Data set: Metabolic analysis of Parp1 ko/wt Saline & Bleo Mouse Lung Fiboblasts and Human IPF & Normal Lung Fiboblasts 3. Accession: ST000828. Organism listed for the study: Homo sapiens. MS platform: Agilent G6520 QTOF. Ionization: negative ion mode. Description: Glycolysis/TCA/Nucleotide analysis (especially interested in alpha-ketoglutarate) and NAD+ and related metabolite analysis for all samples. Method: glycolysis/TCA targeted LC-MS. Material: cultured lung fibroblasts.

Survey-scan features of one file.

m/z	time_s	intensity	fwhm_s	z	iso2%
271.155	1688	8.9e2	8	-	-
121.032	1690	9.1e2	68	-	-
766.533	1691	1.1e3	81	1	-
305.022	1691	9.3e2	14	-	-
174.952	1691	8.9e2	9	-	-
792.570	1692	1.4e3	118	-	-
768.532	1692	1.3e3	101	-	-
325.019	1693	9.8e2	69	-	-
748.517	1693	7.5e2	30	-	-
285.102	1694	1.9e3	9	-	-
208.070	1696	1.3e3	64	-	-
1034.989	1696	7.9e2	17	-	-
780.026	1697	1.3e3	193	-	-
258.920	1700	1.0e3	49	-	-
248.042	1701	1.1e3	16	-	-
210.929	1702	2.2e3	131	-	-
263.052	1702	1.1e3	52	-	-
908.051	1704	1.7e3	59	1	-
339.027	1704	8.6e2	8	-	-
305.023	1704	8.3e2	8	-	-
572.479	1704	7.5e2	65	-	-
143.108	1705	1.0e3	19	-	-
312.174	1705	8.3e2	4	-	-
265.147	1708	1.2e3	72	-	-
1005.971	1708	9.8e2	30	-	-
750.537	1708	9.5e2	93	1	-
316.062	1708	7.7e2	25	-	-
241.217	1709	2.0e3	27	-	-
281.247	1709	1.4e3	56	-	-
693.970	1709	8.7e2	43	-	-
345.089	1711	9.3e2	20	-	-
1034.994	1711	9.3e2	19	-	-
339.032	1711	7.6e2	12	-	-
227.201	1712	1.4e3	74	-	-
253.218	1712	9.5e2	13	-	-
173.954	1712	9.2e2	8	-	-
844.608	1712	7.6e2	11	-	-
299.004	1713	9.1e2	31	-	-
603.958	1715	1.0e3	4	-	-
1008.001	1715	9.9e2	42	-	-
844.619	1717	7.8e2	58	-	-
194.910	1720	1.0e3	7	-	-
248.042	1720	1.0e3	6	-	-
978.969	1723	1.0e3	13	-	-
1031.014	1725	1.3e3	297	-	-
173.957	1727	9.2e2	62	-	-
288.909	1727	8.2e2	22	-	-
194.906	1728	1.0e3	19	-	-
177.039	1728	9.9e2	45	-	-
305.019	1728	9.2e2	21	-	-
312.170	1729	7.8e2	48	-	-
258.920	1732	8.8e2	28	-	-
345.091	1732	8.6e2	9	-	-
339.031	1732	7.5e2	18	-	-
281.250	1733	1.1e3	9	-	-
136.890	1735	7.6e2	20	-	-
325.014	1735	7.5e2	12	-	-
227.203	1737	1.2e3	8	-	-
176.985	1737	1.0e3	56	-	-
693.968	1740	8.0e2	44	-	-
248.043	1744	1.0e3	41	-	-
235.180	1749	1.5e3	63	-	-
116.970	1752	1.4e3	118	-	-
263.054	1752	1.2e3	12	-	-
305.020	1752	9.0e2	34	-	-
325.019	1753	9.4e2	32	-	-
129.091	1753	7.5e2	128	-	-
723.491	1755	1.4e3	96	-	-
253.215	1756	1.2e3	18	-	-
171.102	1758	8.7e2	11	-	-
194.905	1760	1.1e3	31	-	-
261.057	1761	3.1e3	123	1	-
258.921	1761	8.7e2	19	-	-
339.031	1761	7.6e2	10	-	-
1008.003	1762	8.6e2	54	-	-
345.086	1763	8.0e2	44	-	-
174.955	1765	1.0e3	41	-	-
423.091	1765	8.0e2	46	-	-
680.575	1765	7.6e2	32	-	-
285.099	1766	2.1e3	170	-	-
121.033	1767	9.2e2	49	-	-
682.588	1769	2.9e3	184	-	-
208.071	1769	1.2e3	58	-	-
174.989	1770	1.0e3	15	-	-
1034.989	1772	1.0e3	287	-	-
176.987	1773	9.5e2	59	-	-
253.215	1774	9.3e2	12	-	-
274.051	1775	1.2e3	47	-	-
176.045	1776	1.5e3	12	-	-
683.590	1776	1.5e3	63	-	-
258.919	1780	1.0e3	14	-	-
647.461	1781	7.5e2	54	-	-
232.924	1782	1.9e3	58	-	-
325.184	1782	1.0e3	46	-	-
177.038	1782	8.4e2	34	-	-
279.235	1782	7.9e2	14	-	-
263.052	1783	1.1e3	46	-	-
173.004	1784	1.1e3	5	-	-
685.597	1784	9.0e2	83	-	-
299.003	1788	8.7e2	19	-	-
298.999	1790	8.6e2	8	-	-
171.101	1791	8.5e2	31	-	-
194.905	1792	1.4e3	20	-	-
1007.996	1792	1.0e3	27	-	-
241.216	1796	2.1e3	165	-	-
152.933	1797	8.2e2	9	-	-
807.989	1798	2.2e3	358	-	-
1046.004	1798	8.6e2	50	-	-
223.022	1798	8.2e2	11	-	-
285.099	1800	2.3e3	54	-	-
253.218	1800	1.5e3	39	-	-
693.970	1803	1.2e3	66	-	-
269.246	1805	8.1e2	23	-	-
680.570	1805	8.0e2	13	-	-
171.101	1805	7.5e2	34	-	-
193.053	1807	1.7e3	178	-	-
227.201	1808	1.5e3	110	-	-
121.030	1808	9.5e2	12	-	-
177.039	1808	7.9e2	42	-	-
258.919	1809	1.1e3	10	-	-
417.072	1809	8.3e2	22	-	-
248.042	1810	1.3e3	165	-	-
223.018	1813	1.2e3	17	-	-
305.019	1813	1.1e3	17	-	-
387.019	1813	8.5e2	19	-	-
274.050	1814	1.3e3	32	-	-
265.146	1815	7.9e2	46	-	-
796.013	1815	7.7e2	11	-	-
684.596	1816	2.0e3	207	-	-
299.001	1816	1.0e3	47	-	-
683.592	1817	1.4e3	103	-	-
173.007	1817	1.2e3	8	-	-
725.508	1818	9.7e2	124	-	-
263.054	1819	1.1e3	16	-	-
263.051	1820	1.4e3	19	-	-
253.217	1820	1.4e3	68	-	-
271.157	1823	8.2e2	47	-	-
345.090	1824	8.1e2	24	-	-
208.071	1825	1.4e3	173	-	-
1046.011	1825	8.9e2	21	-	-
121.033	1826	1.0e3	61	-	-
279.232	1826	8.0e2	43	-	-
174.953	1827	8.1e2	57	-	-
209.069	1828	7.9e2	17	-	-
305.023	1829	7.7e2	15	-	-
150.936	1831	7.5e2	4	-	-
325.185	1832	8.1e2	18	-	-
261.057	1835	3.4e3	99	-	-
258.918	1836	7.6e2	15	-	-
176.989	1837	1.0e3	10	-	-
293.178	1839	1.1e3	41	-	-
171.102	1840	7.7e2	9	-	-
780.021	1841	9.6e2	7	-	-
183.005	1841	8.1e2	10	-	-
709.946	1841	7.5e2	15	-	-
725.508	1842	8.3e2	17	-	-
232.924	1843	1.6e3	18	-	-
305.022	1844	9.1e2	22	-	-
130.087	1845	8.2e2	34	-	-
121.031	1845	8.0e2	10	-	-
685.600	1847	9.8e2	82	1	-
271.084	1848	7.7e2	33	-	-
269.247	1850	7.5e2	52	-	-
796.020	1851	9.1e2	122	-	-
152.933	1852	7.8e2	6	-	-
285.100	1853	2.5e3	44	-	-
173.002	1853	8.8e2	7	-	-
281.246	1855	1.7e3	11	1	-
157.122	1857	2.3e3	334	-	-
223.018	1857	8.7e2	11	-	-
347.007	1857	7.9e2	78	-	-
174.956	1857	7.7e2	19	-	-
174.987	1858	7.9e2	15	-	-
171.102	1859	8.1e2	17	-	-
121.034	1860	1.2e3	72	-	-
235.180	1862	1.3e3	27	-	-
194.909	1862	9.0e2	14	-	-
177.040	1862	7.5e2	49	-	-
116.970	1863	1.6e3	72	-	-
258.921	1863	8.3e2	40	-	-
173.004	1864	1.1e3	26	-	-
724.495	1868	7.8e2	15	-	-
305.018	1869	1.0e3	41	-	-
723.493	1869	9.5e2	27	-	-
897.018	1871	1.4e3	7	-	-
253.215	1871	1.1e3	17	-	-
357.929	1871	8.6e2	33	-	-
884.004	1871	8.6e2	10	-	-
999.015	1871	8.1e2	61	-	-
232.924	1873	1.4e3	45	-	-
176.986	1873	1.2e3	84	-	-
235.179	1875	1.1e3	21	-	-
223.021	1877	7.7e2	17	-	-
299.000	1878	8.3e2	16	-	-
194.905	1879	8.8e2	29	-	-
983.991	1880	1.7e3	9	-	-
286.913	1881	8.7e2	16	-	-
723.979	1883	7.5e2	82	-	-
285.100	1886	2.5e3	160	-	-
235.182	1887	1.2e3	36	-	-
136.934	1887	7.8e2	68	-	-
174.988	1889	9.2e2	26	-	-
345.088	1890	7.8e2	22	-	-
176.044	1891	1.8e3	293	-	-
269.247	1893	8.2e2	24	-	-
171.101	1894	8.3e2	29	-	-
151.052	1896	7.6e2	28	-	-
293.177	1897	9.5e2	63	-	-
981.629	1897	7.8e2	10	-	-
286.909	1898	8.9e2	48	-	-
193.053	1900	1.6e3	89	-	-
603.958	1900	8.4e2	94	-	-
271.080	1901	8.0e2	7	-	-
176.986	1902	1.3e3	18	-	-
299.003	1902	8.8e2	36	-	-
683.590	1904	1.0e3	69	-	-
173.956	1907	8.1e2	37	-	-
1007.999	1909	1.1e3	130	-	-
176.984	1912	1.0e3	7	-	-
152.934	1914	9.7e2	40	-	-
725.505	1915	7.6e2	25	1	-
253.217	1917	1.5e3	34	-	-
235.180	1919	1.3e3	45	-	-
856.979	1919	1.2e3	208	-	-
347.014	1923	7.9e2	8	-	-
171.101	1923	7.6e2	42	-	-
174.988	1924	8.9e2	22	-	-
293.180	1926	8.1e2	20	-	-
253.216	1930	1.4e3	70	-	-
171.135	1930	1.3e3	12	-	-
417.070	1930	7.8e2	39	-	-
1046.006	1933	9.6e2	158	-	-
183.005	1933	7.9e2	26	-	-
305.017	1934	8.7e2	5	-	-
232.923	1935	1.3e3	135	-	-
248.042	1935	1.2e3	14	-	-
274.050	1936	1.1e3	169	-	-
884.007	1938	8.3e2	29	-	-
299.001	1938	7.7e2	10	-	-
116.970	1939	1.2e3	41	-	-
258.921	1940	1.0e3	22	-	-
305.023	1941	8.8e2	7	-	-
210.930	1945	1.4e3	67	-	-
311.168	1947	9.2e2	76	-	-
248.041	1948	1.3e3	20	-	-
194.906	1948	8.3e2	9	-	-
235.179	1949	1.4e3	30	-	-
796.020	1949	8.8e2	29	-	-
725.505	1949	8.6e2	8	-	-
269.247	1950	8.2e2	12	-	-
263.052	1951	1.3e3	97	-	-
208.071	1951	1.2e3	34	-	-
724.494	1951	8.1e2	7	-	-
293.177	1953	9.4e2	56	-	-
299.004	1953	7.7e2	9	-	-
303.232	1954	7.8e2	56	-	-
258.919	1955	8.3e2	16	-	-
305.021	1959	8.4e2	17	-	-
174.991	1964	8.5e2	16	-	-
603.962	1965	9.2e2	15	-	-
177.040	1965	8.2e2	54	-	-
193.053	1966	1.8e3	134	-	-
173.004	1966	1.2e3	10	-	-
129.091	1967	8.7e2	100	-	-
199.169	1968	8.9e2	42	-	-
725.501	1968	7.5e2	12	-	-
248.039	1969	1.1e3	9	-	-
152.936	1970	7.9e2	10	-	-
150.934	1971	9.3e2	39	-	-
194.906	1971	8.7e2	23	-	-
235.181	1972	1.1e3	8	-	-
258.921	1973	8.9e2	29	-	-
248.044	1975	1.1e3	14	-	-
263.048	1975	9.8e2	10	-	-
286.910	1977	8.2e2	47	-	-
235.180	1979	1.2e3	38	-	-
121.031	1979	8.9e2	18	-	-
173.005	1981	1.0e3	7	-	-
1031.008	1982	1.0e3	4	-	-
357.932	1982	7.9e2	14	-	-
269.244	1983	8.0e2	35	-	-
194.903	1984	9.1e2	12	-	-
263.053	1986	1.2e3	71	-	-
693.970	1987	1.0e3	122	-	-
603.957	1987	9.2e2	85	-	-
223.019	1987	8.0e2	54	-	-
796.021	1987	7.8e2	12	-	-
208.068	1988	1.5e3	16	-	-
171.102	1992	9.2e2	25	-	-
194.903	1992	8.4e2	11	-	-
299.001	1993	8.5e2	34	-	-
258.920	1994	1.1e3	42	-	-
305.021	1994	9.7e2	10	-	-
269.246	1994	8.8e2	17	-	-
92.928	1995	9.1e2	22	-	-
130.088	1995	7.8e2	30	-	-
210.932	1996	1.2e3	24	-	-
143.107	1998	1.4e3	142	-	-
347.012	1998	9.5e2	24	-	-
305.017	1998	8.3e2	17	-	-
208.070	1999	1.4e3	63	-	-
999.015	2000	9.7e2	78	-	-
194.908	2000	8.2e2	11	-	-
274.052	2001	1.0e3	18	-	-
311.169	2001	9.1e2	31	-	-
152.935	2003	9.4e2	37	-	-
209.067	2003	7.6e2	31	-	-
271.083	2005	9.1e2	25	-	-
151.053	2006	7.5e2	29	-	-
248.041	2007	1.4e3	16	-	-
150.933	2011	9.4e2	19	-	-
177.040	2014	9.2e2	67	-	-
755.983	2015	1.5e3	145	-	-
305.022	2018	9.1e2	10	-	-
347.007	2018	8.7e2	8	-	-
174.953	2020	7.5e2	19	-	-
281.247	2022	2.0e3	309	-	-
116.972	2022	1.3e3	24	-	-
194.905	2022	8.6e2	38	-	-
274.049	2024	1.0e3	17	-	-
299.002	2025	9.2e2	30	-	-
279.232	2025	7.9e2	40	-	-
603.958	2027	8.6e2	83	-	-
999.003	2027	8.5e2	6	-	-
345.089	2027	7.6e2	16	-	-
248.042	2029	1.7e3	52	-	-
305.022	2031	9.0e2	9	-	-
210.929	2033	1.3e3	76	-	-
199.169	2036	8.2e2	4	-	-
286.909	2037	8.2e2	17	-	-
225.079	2041	7.6e2	21	-	-
176.985	2042	1.1e3	13	-	-
183.006	2043	9.3e2	15	-	-
311.169	2043	8.4e2	29	-	-
262.064	2043	8.1e2	10	-	-
603.963	2044	8.9e2	11	-	-
156.988	2047	7.7e2	31	-	-
258.917	2048	7.9e2	14	-	-
232.924	2049	1.0e3	20	-	-
253.217	2054	1.1e3	39	-	-
969.002	2055	8.0e2	67	-	-
173.006	2057	7.7e2	9	-	-
339.030	2059	8.5e2	11	-	-
194.906	2059	8.2e2	18	-	-
263.049	2063	1.2e3	6	-	-
258.922	2063	8.5e2	17	-	-
269.247	2064	7.9e2	35	-	-
305.018	2065	1.0e3	45	-	-
709.941	2070	7.8e2	59	-	-
232.921	2071	8.7e2	8	-	-
303.232	2071	7.6e2	23	-	-
311.169	2071	7.5e2	11	-	-
274.050	2072	1.1e3	26	-	-
171.139	2074	1.1e3	6	-	-
305.018	2074	1.0e3	13	-	-
242.174	2077	7.8e2	10	-	-
263.053	2078	1.1e3	4	-	-
299.000	2078	1.0e3	32	-	-
136.889	2078	8.6e2	10	-	-
194.908	2078	8.0e2	6	-	-
174.988	2080	8.5e2	32	-	-
129.091	2086	7.9e2	9	-	-
274.049	2093	9.3e2	12	-	-
303.232	2093	7.8e2	6	-	-
